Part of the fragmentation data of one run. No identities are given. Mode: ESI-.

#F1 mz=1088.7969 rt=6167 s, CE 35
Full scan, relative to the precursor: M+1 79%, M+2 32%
330.412	44
683.630	61
712.635	216
713.449	69
729.808	75
747.893	35
758.506	492
759.454	226
847.733	31
1025.169	32
1042.621	796
1043.673	999
1071.417	69
1073.660	53

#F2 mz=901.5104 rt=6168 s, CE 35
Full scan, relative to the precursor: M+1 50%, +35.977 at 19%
737.556	95
738.695	74
755.610	999
756.557	618

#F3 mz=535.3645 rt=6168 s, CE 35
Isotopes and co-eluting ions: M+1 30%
155.159	69
181.098	71
199.061	114
255.222	131
273.198	343
279.331	999
517.464	42

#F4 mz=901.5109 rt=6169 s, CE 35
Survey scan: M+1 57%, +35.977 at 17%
737.673	98
755.574	999

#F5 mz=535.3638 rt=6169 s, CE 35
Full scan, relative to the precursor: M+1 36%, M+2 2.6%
155.132	41
181.043	64
199.139	92
255.170	75
273.152	358
279.291	999
517.276	51

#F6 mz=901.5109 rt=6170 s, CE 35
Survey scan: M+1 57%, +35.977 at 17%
737.563	89
738.638	42
755.606	999
756.593	449
827.571	30

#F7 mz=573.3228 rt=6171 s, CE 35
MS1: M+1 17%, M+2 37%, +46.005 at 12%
519.467	999
529.453	36
555.521	51

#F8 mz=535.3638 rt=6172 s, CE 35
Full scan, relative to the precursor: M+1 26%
181.016	37
199.140	84
255.248	71
273.213	322
279.282	999

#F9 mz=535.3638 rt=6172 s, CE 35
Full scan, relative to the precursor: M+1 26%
156.165	47
181.134	79
182.043	56
199.104	158
255.166	110
256.187	110
273.182	481
274.165	265
279.350	999
280.294	905
492.552	63
518.349	98
519.771	81
521.464	104

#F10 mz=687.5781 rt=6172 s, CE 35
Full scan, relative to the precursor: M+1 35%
280.230	110
375.226	34
377.129	59
535.679	33
603.094	80
627.023	62
627.681	38
641.675	999
643.561	74
669.461	144

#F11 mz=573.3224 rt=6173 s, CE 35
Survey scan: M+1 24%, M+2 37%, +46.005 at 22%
519.440	999
529.449	33
555.431	49

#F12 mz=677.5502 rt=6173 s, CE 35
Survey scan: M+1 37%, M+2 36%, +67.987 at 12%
367.206	172
415.380	158
589.523	184
593.145	999
597.688	152
601.393	287
613.103	994
615.903	544
632.879	219
634.598	164
641.602	685
648.865	147
659.232	518
659.927	845

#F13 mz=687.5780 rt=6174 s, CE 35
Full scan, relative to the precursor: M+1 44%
256.951	38
279.299	33
531.934	32
603.657	85
627.546	47
641.774	999
643.796	44
669.642	39
670.756	40

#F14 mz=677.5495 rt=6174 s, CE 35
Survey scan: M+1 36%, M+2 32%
435.460	290
588.822	314
593.103	941
613.159	999
615.017	311
615.912	787
618.102	379
631.259	296
632.876	498
633.685	692
639.117	260
641.543	344
659.892	904
660.572	309

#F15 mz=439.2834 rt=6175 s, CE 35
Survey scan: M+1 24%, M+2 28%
403.405	54
421.392	999

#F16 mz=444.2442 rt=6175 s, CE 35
276.198	222
288.785	185
307.033	170
363.201	208
387.437	565
389.688	234
397.487	205
399.454	631
400.339	937
407.417	900
408.503	485
415.439	194
425.381	999
427.144	312

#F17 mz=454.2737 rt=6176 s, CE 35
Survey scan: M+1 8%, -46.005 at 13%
407.334	61
408.348	999
436.102	36

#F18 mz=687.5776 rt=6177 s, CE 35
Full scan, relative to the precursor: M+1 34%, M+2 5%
273.210	63
279.235	46
321.160	141
487.387	64
555.225	42
611.706	40
627.455	94
628.420	38
641.696	999
642.938	70
643.737	127
669.389	176
670.357	53
671.468	48

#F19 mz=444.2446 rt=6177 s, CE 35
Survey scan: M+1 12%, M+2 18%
318.094	142
355.907	209
373.231	161
381.395	155
382.351	219
387.344	277
398.431	516
399.358	564
400.257	999
408.428	241
425.381	289
437.237	600
438.169	149
439.277	679

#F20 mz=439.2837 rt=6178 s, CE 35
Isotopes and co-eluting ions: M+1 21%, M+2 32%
367.431	37
379.303	55
395.290	57
420.434	37
421.458	999
435.235	52

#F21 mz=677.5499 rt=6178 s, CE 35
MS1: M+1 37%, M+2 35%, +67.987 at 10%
500.516	187
536.221	123
585.366	130
591.318	123
593.148	319
603.156	248
611.196	131
615.589	523
617.799	298
632.881	433
633.577	218
641.626	318
659.651	999
660.541	266

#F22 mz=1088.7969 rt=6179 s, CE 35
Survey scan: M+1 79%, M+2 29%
712.482	55
713.582	162
714.482	48
758.473	107
759.541	276
760.524	91
788.472	34
789.502	47
1029.948	51
1034.276	37
1042.646	138
1043.610	999
1044.710	784
1054.367	53

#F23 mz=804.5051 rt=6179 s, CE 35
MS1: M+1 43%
759.464	999
760.479	859
777.317	48
778.248	35

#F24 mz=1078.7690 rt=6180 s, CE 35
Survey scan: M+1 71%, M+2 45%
748.555	203
749.537	354
750.647	999

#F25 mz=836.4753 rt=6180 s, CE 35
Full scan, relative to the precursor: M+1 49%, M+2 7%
790.503	999
818.451	32

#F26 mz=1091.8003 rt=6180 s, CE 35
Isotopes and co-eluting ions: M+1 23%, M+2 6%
591.819	102
746.080	68
759.461	104
760.433	76
761.397	236
807.195	79
841.638	60
950.688	60
987.343	87
996.391	106
1045.651	999
1046.644	88
1055.707	89
1073.518	59

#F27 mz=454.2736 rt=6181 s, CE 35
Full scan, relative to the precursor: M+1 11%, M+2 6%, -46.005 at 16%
407.422	82
408.322	999
436.177	54

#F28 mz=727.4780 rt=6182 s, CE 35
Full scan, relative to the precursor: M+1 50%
267.278	65
285.333	86
431.286	242
459.530	73
485.339	163
521.418	66
580.892	349
581.583	999
643.344	70
681.039	66
681.670	68
683.710	221
708.477	185
709.495	325

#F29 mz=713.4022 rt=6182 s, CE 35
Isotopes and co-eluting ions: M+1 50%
297.171	154
313.227	113
325.163	93
459.330	448
460.372	250
471.198	390
609.476	452
637.523	346
653.492	204
659.525	87
663.323	97
669.345	193
681.409	999
695.529	199

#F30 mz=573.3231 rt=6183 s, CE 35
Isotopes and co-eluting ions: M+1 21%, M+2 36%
519.425	999
529.011	51
555.375	54

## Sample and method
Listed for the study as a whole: Petroselinum crispum, blank sample
Mass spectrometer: LTQ-FT (Thermo Fisher Scientific)
This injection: treatment: cultivation shelf grown, 34S labeled; tissue: shoot; cultivar: Paramount; organism: Petroselinum crispum
Dataset: LC-MS analysis of parsley
